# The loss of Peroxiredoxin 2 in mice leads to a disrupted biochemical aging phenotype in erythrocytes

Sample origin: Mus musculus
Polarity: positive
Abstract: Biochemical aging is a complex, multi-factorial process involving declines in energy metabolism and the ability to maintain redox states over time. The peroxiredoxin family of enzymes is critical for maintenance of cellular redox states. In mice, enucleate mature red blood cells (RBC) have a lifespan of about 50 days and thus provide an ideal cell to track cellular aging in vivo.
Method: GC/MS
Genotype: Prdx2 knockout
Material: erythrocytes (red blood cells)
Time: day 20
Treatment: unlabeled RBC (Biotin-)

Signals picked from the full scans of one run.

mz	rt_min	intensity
154.0	3.03	2.8e5
94.5	3.03	1.6e5
225.9	3.03	1.3e5
252.2	3.03	2.1e5
226.6	3.03	7.0e4
248.2	3.04	8.4e4
213.3	3.04	7.7e4
203.0	3.05	2.8e5
216.3	3.05	2.0e5
215.6	3.05	1.5e5
209.2	3.05	1.4e5
215.1	3.05	1.0e5
283.1	3.07	7.0e4
142.3	3.08	1.0e5
162.2	3.08	9.6e4
184.0	3.08	1.2e5
97.6	3.09	6.6e4
258.3	3.10	9.7e4
166.2	3.11	1.3e5
176.3	3.11	1.0e5
282.1	3.11	8.6e4
205.8	3.11	7.4e4
159.2	3.12	2.4e5
143.0	3.12	2.1e5
128.3	3.12	1.7e5
115.3	3.12	1.4e5
117.2	3.12	1.3e5
158.0	3.12	7.7e4
241.6	3.13	1.8e5
112.8	3.13	8.0e4
152.1	3.14	1.9e5
241.3	3.15	1.1e5
186.3	3.16	1.6e5
115.6	3.16	8.1e4
221.1	3.16	8.5e4
280.5	3.17	6.5e4
159.0	3.17	7.5e4
151.7	3.18	3.0e5
183.1	3.18	2.9e5
52.1	3.18	2.2e5
137.0	3.18	2.2e5
95.1	3.18	2.2e5
115.1	3.18	2.0e5
180.5	3.18	1.8e5
138.9	3.18	1.7e5
182.1	3.18	1.6e5
132.1	3.18	1.4e5
53.1	3.18	1.3e5
51.1	3.18	1.1e5
119.1	3.18	9.5e4
123.0	3.18	7.7e4
88.0	3.18	7.3e4
50.3	3.18	6.6e4
151.0	3.18	3.4e5
67.0	3.18	2.1e5
145.0	3.18	1.9e5
65.1	3.18	1.9e5
139.2	3.18	1.5e5
130.2	3.18	1.5e5
84.0	3.18	9.9e4
60.1	3.18	9.2e4
144.2	3.18	8.8e4
94.0	3.18	8.1e4
89.0	3.18	7.8e4
136.2	3.18	7.7e4
265.1	3.19	7.4e4
206.3	3.20	1.4e5
117.1	3.20	1.0e5
132.8	3.22	1.1e5
186.3	3.22	9.0e4
283.1	3.22	7.2e4
257.5	3.24	7.1e4
241.9	3.26	7.9e4
86.5	3.26	7.7e4
187.4	3.28	1.7e5
119.5	3.28	1.0e5
206.0	3.28	1.0e5
117.0	3.29	2.6e5
128.0	3.29	9.5e4
158.2	3.29	9.4e4
83.2	3.29	9.0e4
131.3	3.29	6.7e4
114.0	3.29	1.0e5
59.1	3.30	3.3e5
115.0	3.30	1.8e5
68.5	3.30	1.8e5
131.0	3.30	1.2e5
54.2	3.30	6.8e4
89.0	3.30	3.2e5
204.1	3.30	1.4e5
205.4	3.30	9.4e4
142.1	3.30	6.5e4
146.0	3.31	1.1e5
170.0	3.31	1.0e5
79.2	3.31	7.8e4
206.4	3.33	1.1e5
187.3	3.33	1.2e5
194.0	3.34	7.2e4
99.1	3.35	2.4e5
141.7	3.35	1.3e5
143.4	3.35	2.9e5
104.0	3.35	9.4e4
51.1	3.35	9.1e4
186.9	3.36	9.7e4
96.1	3.36	8.9e4
113.3	3.37	1.8e5
133.1	3.37	1.8e5
66.9	3.37	1.8e5
132.2	3.37	1.4e5
202.2	3.37	1.0e5
87.3	3.37	8.7e4
118.1	3.37	7.7e4
53.0	3.37	7.3e4
65.4	3.37	1.4e5
112.9	3.37	1.2e5
242.1	3.38	6.9e4
176.9	3.38	6.6e4
280.4	3.38	6.9e4
85.1	3.40	2.9e5
84.1	3.40	1.8e5
189.9	3.40	1.1e5
98.2	3.40	7.4e4
93.0	3.40	7.0e4
54.1	3.41	3.5e5
99.1	3.41	2.5e5
65.3	3.41	1.4e5
128.2	3.41	1.3e5
53.1	3.41	1.1e5
97.6	3.41	1.0e5
237.2	3.41	1.0e5
155.4	3.41	9.2e4
64.7	3.41	2.5e5
114.2	3.41	1.8e5
156.0	3.41	1.2e5
88.2	3.41	1.1e5
89.0	3.41	9.8e4
113.2	3.41	6.4e4
67.3	3.42	1.5e5
95.8	3.42	7.6e4
266.7	3.42	1.1e5
221.1	3.42	7.8e4
66.2	3.43	8.8e4
173.4	3.44	1.0e5
98.2	3.45	1.1e5
61.1	3.45	7.2e4
156.2	3.45	6.4e4
83.8	3.45	1.1e5
241.0	3.47	6.6e4
187.4	3.48	1.3e5
206.2	3.48	1.3e5
209.1	3.49	1.3e5
97.2	3.49	1.4e5
169.0	3.49	1.0e5
80.7	3.49	8.1e4
190.2	3.50	3.3e5
129.1	3.50	3.3e5
115.1	3.50	3.1e5
132.1	3.50	3.0e5
171.2	3.50	2.2e5
103.1	3.50	1.9e5
133.1	3.50	1.8e5
169.8	3.50	1.6e5
96.6	3.50	1.3e5
127.7	3.50	8.9e4
83.2	3.50	8.3e4
65.6	3.50	8.1e4
95.2	3.50	6.4e4
159.1	3.50	7.0e4
146.5	3.50	2.6e5
79.2	3.50	2.4e5
236.9	3.50	8.4e4
51.2	3.50	6.9e4
282.1	3.51	1.0e5
237.3	3.51	7.3e4
52.1	3.51	1.1e5
110.8	3.51	8.5e4
68.0	3.52	2.7e5
53.1	3.52	1.7e5
257.1	3.53	8.3e4
178.1	3.53	2.6e5
161.3	3.53	9.2e4
151.1	3.54	2.8e5
162.2	3.54	1.6e5
141.9	3.54	3.6e5
111.0	3.54	7.6e4
186.2	3.54	2.6e5
155.2	3.54	2.5e5
169.4	3.54	1.2e5
63.1	3.54	1.1e5
50.3	3.54	7.7e4
127.3	3.55	2.2e5
112.2	3.55	1.8e5
65.3	3.55	1.3e5
126.1	3.55	1.2e5
79.3	3.55	7.7e4
140.3	3.56	3.5e5
53.1	3.56	2.4e5
96.1	3.56	1.9e5
154.7	3.56	1.8e5
83.2	3.56	1.7e5
